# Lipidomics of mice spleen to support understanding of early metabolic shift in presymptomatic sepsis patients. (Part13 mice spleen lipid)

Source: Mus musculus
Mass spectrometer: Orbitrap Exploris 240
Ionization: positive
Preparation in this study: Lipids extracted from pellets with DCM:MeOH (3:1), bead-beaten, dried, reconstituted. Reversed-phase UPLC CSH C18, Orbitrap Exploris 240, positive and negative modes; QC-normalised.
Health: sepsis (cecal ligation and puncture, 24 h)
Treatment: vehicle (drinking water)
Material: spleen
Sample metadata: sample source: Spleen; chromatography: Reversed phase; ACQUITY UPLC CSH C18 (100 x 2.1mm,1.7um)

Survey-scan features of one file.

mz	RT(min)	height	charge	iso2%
878.160	9.82	1.8e6	-	-
877.159	9.82	1.6e6	-	-
883.689	9.82	4.7e5	-	-
701.525	9.82	4.1e5	-	-
482.493	9.82	3.2e5	-	-
858.598	9.83	7.4e5	1	-
840.215	9.83	5.5e5	-	-
786.697	9.83	5.2e5	-	-
686.551	9.83	3.3e5	1	-
929.265	9.84	4.3e5	-	-
895.072	9.84	4.0e5	-	-
796.575	9.84	3.5e5	-	-
870.553	9.84	3.3e5	1	-
912.209	9.84	2.7e5	-	-
879.159	9.85	1.5e6	1	27
890.282	9.86	2.4e6	1	72
920.202	9.86	1.8e6	1	-
839.217	9.86	1.4e6	-	-
818.567	9.86	7.1e5	1	-
908.200	9.86	6.5e5	1	99
862.251	9.86	4.9e5	1	70
874.573	9.86	3.2e5	-	-
304.300	9.86	3.0e5	-	-
702.544	9.87	4.6e5	1	-
896.070	9.87	3.7e5	-	-
915.116	9.88	3.8e6	1	85
901.135	9.88	1.6e6	1	36
900.141	9.88	1.5e6	-	-
899.139	9.88	1.5e6	-	-
692.523	9.89	9.4e5	1	-
852.250	9.89	7.2e5	1	-
809.654	9.89	5.0e5	-	-
1089.247	9.89	3.0e5	-	-
1067.134	9.89	2.7e5	-	-
1075.231	9.90	4.3e5	-	-
815.214	9.93	1.4e6	1	69
850.251	9.93	1.0e6	-	-
1086.246	9.93	3.9e5	1	-
1100.267	9.94	8.0e5	-	-
1102.266	9.94	7.5e5	-	-
1073.235	9.94	6.7e5	1	-
1101.266	9.97	8.3e5	-	-
1103.266	9.98	5.1e5	1	-
782.609	9.99	2.9e5	1	-
936.304	10.00	3.3e5	1	-
796.621	10.01	9.5e5	1	16
751.548	10.04	7.4e5	-	-
1033.276	10.04	3.6e5	-	-
760.238	10.08	1.6e6	1	63
750.544	10.08	1.5e6	-	-
1058.311	10.08	1.0e6	1	89
1002.247	10.09	1.2e6	1	85
1046.291	10.09	3.2e5	1	42
728.557	10.09	2.8e5	-	-
733.623	10.10	4.2e5	1	-
748.586	10.12	1.8e6	1	-
768.554	10.12	7.0e5	1	-
586.520	10.12	3.4e5	1	-
929.251	10.12	2.8e5	1	-
1030.281	10.14	1.1e6	1	63
726.543	10.14	9.0e5	1	-
1044.293	10.14	7.9e5	1	-
970.211	10.14	4.0e5	-	-
565.539	10.14	2.8e5	-	-
1041.300	10.15	1.9e6	-	-
794.606	10.15	1.9e6	1	-
790.613	10.15	5.8e5	-	-
1018.267	10.15	4.2e5	1	-
546.525	10.15	3.6e5	1	-
967.210	10.16	5.7e5	1	108
1010.251	10.16	3.9e5	-	-
938.539	10.16	3.1e5	1	-
991.187	10.17	9.3e5	-	-
564.535	10.17	6.7e5	-	-
1011.251	10.17	5.6e5	-	-
728.604	10.17	4.8e5	1	-
750.589	10.17	4.2e5	1	-
1025.261	10.17	3.9e5	-	-
999.252	10.17	3.3e5	-	-
1015.267	10.18	3.4e6	1	25
1026.283	10.18	2.6e6	1	88
1005.167	10.18	2.3e6	1	87
1040.300	10.18	1.9e6	-	-
1042.299	10.18	1.9e6	1	-
824.557	10.18	9.4e5	1	21
870.553	10.18	6.8e5	1	18
989.186	10.18	6.3e5	-	-
834.599	10.18	3.9e5	-	-
818.608	10.18	3.8e5	1	-
876.571	10.18	3.5e5	1	-
815.626	10.18	2.8e5	-	-
990.190	10.19	8.0e5	-	-
412.778	10.19	3.3e5	-	-
998.247	10.20	4.0e5	-	-
1000.255	10.20	3.0e5	-	-
992.186	10.21	4.9e5	1	34
740.519	10.21	2.9e5	-	-
809.656	10.23	3.7e5	1	-
532.440	10.28	3.2e5	1	-
1077.230	10.28	2.6e5	-	-
537.395	10.29	4.6e5	1	-
560.471	10.29	2.6e5	-	-
1100.266	10.30	3.4e6	1	104
1072.234	10.30	1.7e6	1	85
728.230	10.30	1.2e6	1	48
1086.249	10.30	7.0e5	1	93
862.632	10.31	8.1e5	1	-
731.229	10.34	2.9e5	1	-
763.237	10.39	3.3e5	-	-
1148.216	10.39	3.2e5	-	-
802.285	10.40	1.6e6	-	-
1160.232	10.40	1.2e6	-	-
1104.171	10.41	1.7e6	1	-
982.312	10.41	1.1e6	-	-
761.238	10.41	8.4e5	-	-
954.281	10.41	5.9e5	-	-
816.301	10.41	4.7e5	1	-
820.586	10.41	4.6e5	-	-
795.182	10.41	3.5e5	-	-
892.214	10.41	3.1e5	-	-
1106.170	10.42	2.2e6	1	33
879.266	10.42	1.6e6	1	-
745.261	10.42	5.3e5	-	-
686.551	10.42	2.9e5	-	-
843.173	10.42	2.7e5	-	-
628.195	10.43	3.9e5	-	-
860.236	10.44	2.6e6	1	-
1161.233	10.44	1.4e6	1	61
803.286	10.44	1.4e6	1	-
760.237	10.44	1.2e6	-	-
839.173	10.44	1.0e6	-	-
984.311	10.44	9.1e5	-	-
983.315	10.44	9.1e5	-	-
848.236	10.44	7.5e5	-	-
955.282	10.44	6.1e5	-	-
223.064	10.44	4.9e5	-	-
1134.200	10.44	4.8e5	-	-
926.252	10.45	1.3e6	1	85
744.260	10.45	8.3e5	-	-
762.236	10.45	6.5e5	-	-
726.541	10.45	5.6e5	-	-
1050.300	10.45	5.4e5	-	-
890.283	10.46	1.9e6	1	58
745.622	10.46	1.2e6	1	-
860.146	10.46	5.7e5	-	-
801.161	10.46	4.9e5	-	-
840.217	10.47	2.8e6	1	-
840.172	10.47	1.1e6	1	53
874.488	10.47	1.1e6	-	-
249.819	10.47	6.8e5	-	-
445.120	10.48	8.9e5	-	-
203.086	10.49	2.6e6	-	-
1032.316	10.49	1.3e6	-	-
360.029	10.49	1.2e6	-	-
249.576	10.49	1.0e6	-	-
1025.300	10.51	2.1e6	-	-
966.250	10.51	1.8e6	1	-
225.043	10.51	1.2e6	-	-
841.643	10.51	1.0e6	-	-
249.826	10.51	9.7e5	-	-
1015.305	10.51	7.4e5	-	-
249.568	10.51	6.4e5	-	-
355.070	10.52	3.3e6	1	25
285.010	10.52	1.7e6	-	-
999.465	10.52	1.6e6	1	-
371.101	10.52	1.2e6	-	-
983.265	10.52	1.1e6	-	-
740.555	10.52	1.1e6	-	-
250.068	10.52	8.0e5	-	-
281.051	10.52	7.1e5	-	-
963.251	10.53	3.5e6	1	-
308.026	10.53	1.2e6	-	-
812.518	10.53	1.1e6	-	-
227.452	10.53	6.6e5	-	-
361.025	10.53	6.3e5	-	-
227.022	10.53	5.9e5	-	-
270.975	10.53	5.2e5	-	-
627.534	10.53	5.1e5	-	-
359.029	10.54	3.7e6	-	-
299.062	10.54	2.8e6	1	-
1039.315	10.54	2.4e6	-	-
999.114	10.54	1.7e6	1	-
1013.306	10.54	1.4e6	-	-
1002.149	10.54	1.4e6	-	-
1012.305	10.54	1.3e6	-	-
778.589	10.54	1.1e6	1	-
250.076	10.54	8.5e5	-	-
842.647	10.54	8.2e5	-	-
1024.304	10.54	8.2e5	-	-
430.089	10.54	7.1e5	-	-
341.018	10.54	6.9e5	-	-
668.618	10.54	5.5e5	-	-
748.585	10.55	3.6e6	-	-
268.978	10.55	2.5e6	-	-
745.557	10.55	1.8e6	-	-
429.089	10.55	1.2e6	-	-
1002.178	10.55	9.1e5	-	-
806.503	10.55	8.9e5	-	-
227.449	10.55	7.5e5	-	-
1060.348	10.56	1.5e6	-	-
1000.074	10.56	1.0e6	-	-
250.325	10.56	6.3e5	-	-
250.318	10.56	4.8e5	-	-
1014.304	10.57	1.2e6	-	-
852.508	10.57	9.7e5	-	-
744.553	10.58	3.3e6	-	-
721.507	10.58	1.7e6	-	-
1363.857	10.58	1.2e6	1	-
925.271	10.58	6.8e5	-	-
766.581	10.59	1.7e6	-	-
694.496	10.59	1.6e6	1	-
736.612	10.59	1.2e6	-	-
1384.973	10.59	1.1e6	1	-
683.491	10.59	9.9e5	-	-
848.507	10.59	6.4e5	-	-
797.580	10.59	3.9e5	-	-
1347.882	10.60	2.6e6	1	50
1370.958	10.60	2.4e6	1	46
749.588	10.61	1.9e6	-	-
281.051	10.62	2.8e5	-	-
928.251	10.64	5.3e5	-	-
818.279	10.64	3.4e5	-	-
222.112	10.64	3.4e5	-	-
1073.234	10.65	4.3e5	-	-
753.563	10.65	4.3e5	-	-
610.625	10.66	4.2e5	-	-
537.535	10.68	4.6e5	-	-
820.622	10.69	1.3e6	1	-
758.570	10.69	6.6e5	1	-
782.569	10.69	5.7e5	-	-
735.574	10.69	5.3e5	-	-
1015.262	10.70	6.3e5	1	-
1104.262	10.70	2.9e5	1	-
1012.262	10.71	1.1e6	1	-
950.201	10.72	3.1e5	-	-
540.535	10.73	8.7e5	1	-
1041.306	10.73	7.3e5	-	-
282.905	10.73	3.1e5	-	-
1014.261	10.74	9.0e5	-	-
1043.296	10.74	4.8e5	-	-
951.198	10.74	3.5e5	-	-
744.591	10.78	8.3e5	1	-
822.637	10.90	2.5e6	1	14
862.252	10.90	1.4e6	1	72
774.601	10.92	1.7e6	1	-
876.267	10.92	5.4e5	1	-
855.150	10.92	5.1e5	1	76
817.194	10.92	4.6e5	-	-
911.218	10.92	4.3e5	-	-
742.573	10.93	6.2e5	1	-
818.195	10.93	4.6e5	1	51
1041.324	10.93	3.7e5	1	43
766.536	10.95	8.1e5	1	-
912.217	10.95	3.6e5	1	29
836.617	10.96	1.1e6	1	-
1104.171	10.96	6.0e5	1	88
910.217	10.96	5.1e5	-	-
1161.233	10.96	3.1e5	1	-
794.607	10.98	1.1e6	-	-
735.573	10.98	6.2e5	-	-
758.571	10.98	5.3e5	-	-
782.570	10.98	5.0e5	-	-
771.571	10.99	3.0e5	-	-
1160.232	11.00	3.0e5	-	-
795.611	11.01	5.4e5	-	-
774.541	11.02	6.5e5	1	-
834.599	11.03	3.7e5	-	-
371.240	11.03	3.5e5	-	-
878.245	11.05	1.1e6	1	63
798.541	11.05	4.8e5	1	-
768.588	11.10	1.3e6	1	-
774.253	11.14	1.0e6	1	55
1024.269	11.14	3.5e5	1	69
968.206	11.15	2.0e6	1	86
777.254	11.15	3.2e5	-	-
1104.264	11.16	6.5e5	-	-
996.238	11.16	2.8e5	1	86
1086.250	11.18	5.4e5	1	101
1076.231	11.20	4.1e5	1	21
1100.266	11.21	1.8e6	1	92
800.617	11.22	3.6e5	-	-
1105.263	11.22	3.1e5	-	-
1072.234	11.23	1.3e6	1	94
838.632	11.26	1.6e6	1	18
824.616	11.27	9.4e5	1	17
1148.306	11.28	3.1e5	1	-
852.250	11.32	3.0e5	-	-
778.573	11.34	1.8e6	1	-
850.251	11.36	4.9e5	-	-
862.251	11.43	2.0e6	1	60
817.193	11.43	1.1e6	1	62
855.149	11.44	1.4e6	1	75
712.289	11.45	3.2e6	1	46
876.267	11.45	4.0e5	1	68
773.625	11.53	1.0e6	-	-
1058.257	11.53	6.3e5	1	89
754.575	11.56	1.3e6	1	-
772.622	11.57	1.9e6	-	-
984.237	11.63	1.9e6	1	88
864.648	11.63	3.5e5	-	-
1040.295	11.63	2.7e5	1	82
822.638	11.64	6.8e5	1	-
774.253	11.66	9.1e5	1	52
766.613	11.67	2.7e5	1	-
1100.266	11.71	1.3e6	1	99
722.529	11.72	6.0e5	1	47
1104.175	11.72	2.7e5	1	102
702.544	11.73	2.2e6	1	10
663.454	11.73	2.0e6	1	12
800.617	11.73	8.1e5	1	-
1086.249	11.73	3.9e5	-	-
708.512	11.74	1.1e6	-	-
795.573	11.76	6.2e5	-	-
1088.249	11.76	3.9e5	1	-
1072.234	11.77	8.0e5	1	105
709.515	11.77	5.2e5	-	-
1048.202	11.79	1.6e6	1	17
794.569	11.79	1.3e6	-	-
781.593	11.79	3.7e5	-	-
770.570	11.82	2.5e6	1	15
1047.203	11.83	2.7e6	-	-
780.590	11.83	7.1e5	-	-
1087.250	11.83	3.9e5	-	-
1075.233	11.87	4.9e5	-	-
1137.254	11.91	3.7e5	-	-
1135.255	11.92	5.4e5	-	-
796.524	11.93	3.0e5	-	-
1191.317	11.94	5.0e5	1	63
790.508	11.94	3.2e5	1	-
774.540	11.95	1.0e6	1	14
1136.254	11.95	5.7e5	-	-
1134.254	11.95	5.3e5	-	-
1190.316	11.95	4.0e5	-	-
1076.273	12.00	2.8e5	1	-
1132.330	12.02	3.1e5	1	109
788.269	12.03	1.3e6	1	57
798.637	12.03	4.3e5	-	-
1078.269	12.04	2.9e5	1	38
728.230	12.04	2.9e5	1	48
785.653	12.07	1.2e6	1	18
772.621	12.08	1.8e6	1	12
864.648	12.09	3.9e5	1	18
778.575	12.10	2.1e6	1	-
1016.266	12.10	8.5e5	-	-
728.559	12.10	4.8e5	1	-
990.236	12.10	4.2e5	-	-
1026.282	12.11	1.3e6	1	83
1040.298	12.11	1.0e6	1	109
848.654	12.11	3.1e5	-	-
950.201	12.11	2.6e5	1	-
782.569	12.13	4.7e5	1	-
1012.268	12.14	3.1e6	1	84
1017.265	12.14	3.9e5	-	-
936.270	12.14	3.6e5	-	-
990.189	12.14	3.1e5	-	-
989.241	12.15	1.1e6	-	-
1005.167	12.15	1.1e6	1	86
784.583	12.15	5.2e5	1	-
704.559	12.15	4.3e5	1	-
991.183	12.16	3.7e5	1	40
949.200	12.16	3.7e5	-	-
966.304	12.16	3.0e5	-	-
1025.264	12.16	2.7e5	-	-
938.269	12.16	2.6e5	-	-
908.239	12.17	3.4e6	1	79
965.302	12.18	2.7e5	-	-
937.271	12.19	2.7e5	-	-
1088.250	12.22	4.2e5	1	40
1086.249	12.22	4.1e5	-	-
1010.166	12.23	3.1e5	-	-
964.301	12.23	3.0e5	-	-
1100.267	12.25	1.8e6	1	97
1072.234	12.26	9.7e5	1	91
1087.251	12.26	4.5e5	-	-
740.266	12.29	1.4e6	1	46
1134.254	12.29	1.1e6	1	-
1137.253	12.29	8.3e5	-	-
1190.316	12.29	5.3e5	1	-
1194.314	12.29	2.7e5	-	-
1139.257	12.29	2.7e5	1	-
610.221	12.30	2.0e6	1	40
1164.285	12.31	5.0e5	1	37
1162.285	12.31	3.7e5	1	-
1136.253	12.32	1.2e6	-	-
1138.252	12.33	4.8e5	-	-
622.221	12.36	2.6e5	-	-
836.258	12.40	5.5e5	1	-
834.259	12.45	8.8e5	1	-
1010.325	12.51	3.4e5	1	101
203.086	12.52	4.1e5	-	-
668.263	12.53	2.5e6	1	41
755.579	12.53	1.1e6	1	-
938.284	12.53	7.4e5	1	79
355.070	12.53	6.9e5	-	-
268.978	12.53	2.8e5	-	-
1075.234	12.54	4.1e5	-	-
359.029	12.54	3.8e5	1	-
906.314	12.54	3.3e5	-	-
948.361	12.55	2.6e6	1	-
833.651	12.55	8.4e5	1	18
